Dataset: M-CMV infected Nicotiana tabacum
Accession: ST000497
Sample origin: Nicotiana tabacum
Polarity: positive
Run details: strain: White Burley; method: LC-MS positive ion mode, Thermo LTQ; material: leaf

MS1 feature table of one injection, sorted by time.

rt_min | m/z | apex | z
4.02 | 172.2 | 1.2e5 | -
4.02 | 227.1 | 9.9e4 | -
4.02 | 173.1 | 8.1e4 | -
4.05 | 459.3 | 1.0e5 | 1
4.05 | 481.3 | 7.0e4 | 1
4.06 | 823.4 | 6.7e4 | 1
4.11 | 821.2 | 2.9e5 | 1
4.11 | 843.4 | 9.3e4 | 1
4.12 | 838.2 | 6.1e4 | 1
4.13 | 95.9 | 2.1e5 | -
4.17 | 278.3 | 6.6e6 | 1
4.17 | 591.2 | 1.4e5 | 1
4.19 | 348.2 | 1.7e5 | 1
4.22 | 342.2 | 2.9e5 | 1
4.22 | 209.2 | 8.0e4 | -
4.22 | 407.2 | 7.0e4 | 1
4.22 | 212.1 | 1.4e6 | 1
4.22 | 195.2 | 1.8e5 | -
4.22 | 217.2 | 6.7e4 | -
4.22 | 194.2 | 6.1e4 | -
4.23 | 96.1 | 3.9e5 | -
4.23 | 211.4 | 1.3e5 | -
4.28 | 450.3 | 9.5e5 | 1
4.28 | 455.4 | 6.6e5 | 1
4.29 | 246.3 | 4.5e5 | 1
4.30 | 105.9 | 6.3e4 | -
4.31 | 290.4 | 2.4e5 | 1
4.33 | 372.2 | 6.3e4 | -
4.34 | 359.3 | 1.0e5 | 1
4.37 | 96.1 | 3.0e5 | -
4.37 | 372.0 | 1.6e5 | 1
4.45 | 95.6 | 1.6e5 | -
4.46 | 374.2 | 6.3e4 | 1
4.51 | 347.4 | 7.1e4 | 1
4.54 | 403.4 | 1.3e5 | 1
4.54 | 93.0 | 7.2e4 | -
4.55 | 420.3 | 7.2e4 | 1
4.56 | 374.2 | 1.1e5 | 1
4.57 | 470.3 | 2.4e6 | 1
4.57 | 475.4 | 7.7e5 | 1
4.57 | 453.4 | 1.0e5 | 1
4.58 | 394.3 | 2.5e5 | 1
4.58 | 399.4 | 1.2e5 | 1
4.60 | 288.0 | 1.9e5 | 1
4.60 | 293.3 | 1.5e5 | 1
4.61 | 805.4 | 1.1e5 | 1
4.62 | 226.0 | 8.8e6 | -
4.62 | 227.0 | 2.5e6 | 1
4.62 | 209.2 | 1.1e6 | -
4.62 | 208.3 | 6.8e5 | -
4.62 | 231.1 | 4.2e5 | -
4.62 | 433.7 | 3.1e5 | -
4.62 | 210.2 | 2.9e5 | 1
4.62 | 232.2 | 1.5e5 | 1
4.62 | 207.3 | 9.0e4 | -
4.63 | 224.4 | 9.3e4 | -
4.63 | 225.4 | 7.5e5 | -
4.64 | 490.2 | 9.7e5 | 1
4.64 | 495.3 | 2.0e5 | 1
4.64 | 390.2 | 9.8e4 | -
4.64 | 389.3 | 9.4e4 | -
4.64 | 473.4 | 6.1e4 | 1
4.66 | 95.5 | 1.1e5 | -
4.66 | 502.1 | 7.3e4 | 1
4.66 | 507.5 | 6.0e4 | 1
4.67 | 331.0 | 3.3e5 | -
4.67 | 314.2 | 2.6e5 | -
4.67 | 315.3 | 1.6e5 | 1
4.67 | 332.1 | 1.5e5 | 1
4.67 | 336.3 | 1.1e5 | -
4.67 | 337.3 | 5.8e4 | 1
4.68 | 268.3 | 9.3e4 | -
4.68 | 426.3 | 7.2e4 | 1
4.71 | 479.4 | 1.2e5 | 1
4.75 | 507.5 | 1.1e5 | 1
4.75 | 502.3 | 6.9e4 | 1
4.77 | 805.4 | 2.9e5 | 1
4.77 | 216.0 | 1.5e5 | -
4.77 | 199.0 | 1.5e5 | -
4.77 | 274.4 | 2.3e6 | 1
4.78 | 318.5 | 8.6e5 | 1
4.79 | 362.6 | 1.3e5 | 1
4.79 | 416.1 | 1.3e5 | 1
4.79 | 421.4 | 9.7e4 | -
4.79 | 406.6 | 7.0e4 | 1
4.79 | 422.3 | 6.4e4 | 1
4.80 | 96.1 | 5.5e5 | -
4.81 | 214.3 | 6.2e4 | 1
4.82 | 346.2 | 8.1e5 | 1
4.82 | 351.4 | 3.5e5 | 1
4.82 | 230.4 | 1.7e5 | 1
4.83 | 158.1 | 1.5e5 | -
4.83 | 310.3 | 7.0e4 | -
4.85 | 186.2 | 6.0e5 | 1
4.85 | 244.2 | 4.8e5 | 1
4.85 | 266.2 | 1.3e5 | 1
4.85 | 240.2 | 7.1e4 | 1
4.89 | 228.2 | 4.0e5 | 1
4.89 | 282.3 | 2.2e5 | 1
4.92 | 288.3 | 7.7e4 | -
4.92 | 96.7 | 1.3e6 | -
4.92 | 345.4 | 1.1e5 | -
4.92 | 287.3 | 1.1e5 | -
4.92 | 507.4 | 7.0e4 | 1
4.93 | 86.9 | 1.4e5 | -
4.93 | 529.5 | 5.8e4 | 1
4.94 | 393.5 | 3.7e5 | 1
4.94 | 388.1 | 1.3e5 | 1
4.95 | 404.1 | 4.2e5 | 1
4.95 | 348.2 | 2.6e5 | 1
4.95 | 353.4 | 1.2e5 | -
4.95 | 291.4 | 8.6e4 | 1
4.96 | 225.2 | 3.3e5 | 1
4.96 | 409.3 | 9.2e4 | 1
4.96 | 354.3 | 7.6e4 | -
4.96 | 371.3 | 8.2e4 | -
4.97 | 302.4 | 8.6e5 | 1
4.97 | 346.5 | 2.4e5 | 1
4.97 | 390.5 | 6.5e4 | -
4.98 | 509.5 | 1.5e5 | 1
5.00 | 316.5 | 9.3e4 | -
5.01 | 183.2 | 7.5e4 | -
5.01 | 345.4 | 6.4e4 | -
5.04 | 361.4 | 2.4e5 | 1
5.04 | 318.4 | 8.6e4 | 1
5.04 | 356.1 | 3.1e5 | 1
5.04 | 311.3 | 2.3e5 | 1
5.05 | 374.6 | 1.5e5 | 1
5.05 | 284.4 | 6.9e4 | -
5.06 | 330.5 | 4.5e5 | 1
5.06 | 483.3 | 9.7e4 | 1
5.06 | 478.3 | 7.1e4 | 1
5.06 | 328.2 | 2.6e5 | 1
5.06 | 333.4 | 9.7e4 | 1
5.08 | 275.2 | 7.3e4 | 1
5.10 | 381.4 | 6.9e4 | 1
5.10 | 359.5 | 6.7e4 | -
5.11 | 343.4 | 8.6e4 | -
5.11 | 358.6 | 8.2e4 | -
5.11 | 715.6 | 7.8e4 | 1
5.12 | 332.2 | 2.6e5 | 1
5.12 | 337.3 | 1.9e5 | -
5.13 | 294.2 | 6.6e4 | -
5.13 | 845.3 | 5.9e4 | -
5.14 | 432.1 | 2.8e6 | 1
5.14 | 437.4 | 5.2e5 | 1
5.14 | 851.1 | 1.8e5 | -
5.14 | 248.1 | 1.2e5 | -
5.14 | 415.3 | 6.7e4 | 1
5.14 | 303.3 | 2.1e5 | -
5.14 | 343.4 | 1.7e5 | 1
5.14 | 330.3 | 1.0e5 | -
5.14 | 338.2 | 8.8e4 | -
5.16 | 645.5 | 3.2e5 | 1
5.16 | 640.2 | 1.6e5 | 1
5.16 | 95.6 | 1.2e5 | -
5.19 | 345.4 | 1.5e5 | -
5.19 | 287.3 | 1.3e5 | -
5.19 | 305.3 | 1.1e5 | 1
5.19 | 328.3 | 1.1e5 | -
5.19 | 333.4 | 7.3e4 | 1
5.19 | 96.2 | 2.0e5 | -
5.19 | 387.3 | 1.1e5 | 1
5.19 | 409.4 | 7.5e4 | 1
5.21 | 591.5 | 5.6e5 | 1
5.21 | 244.1 | 1.2e5 | 1
5.21 | 370.2 | 1.0e5 | 1
5.21 | 687.5 | 8.8e4 | 1
5.21 | 407.5 | 6.1e4 | 1
5.22 | 659.5 | 5.1e5 | 1
5.23 | 654.2 | 4.5e5 | 1
5.23 | 379.3 | 6.1e4 | 1
5.24 | 324.4 | 6.5e6 | 1
5.24 | 346.5 | 1.2e6 | 1
5.24 | 647.3 | 4.1e5 | 1
5.24 | 345.5 | 2.6e5 | -
5.24 | 377.7 | 2.3e5 | -
5.24 | 669.4 | 1.9e5 | 1
5.24 | 646.3 | 1.4e5 | -
5.24 | 376.4 | 7.7e4 | -
5.25 | 323.5 | 9.2e5 | -
5.25 | 322.5 | 1.7e5 | -
5.25 | 661.4 | 1.0e5 | 1
5.25 | 683.0 | 7.0e4 | -
5.26 | 296.3 | 1.3e5 | 1
5.26 | 607.6 | 1.0e5 | 1
5.26 | 235.2 | 9.6e4 | -
5.27 | 340.3 | 2.8e5 | 1
5.27 | 671.6 | 1.4e5 | 1
5.27 | 701.5 | 1.1e5 | 1
5.27 | 384.1 | 6.4e4 | 1
5.28 | 249.3 | 1.2e5 | 1
5.28 | 338.4 | 6.4e5 | 1
5.28 | 681.7 | 6.5e4 | -
5.29 | 675.4 | 1.1e5 | 1
5.29 | 697.3 | 1.1e5 | 1
5.29 | 359.7 | 6.5e4 | -
5.30 | 360.3 | 5.5e5 | 1
5.30 | 365.3 | 2.0e5 | 1
5.31 | 255.3 | 1.0e6 | 1
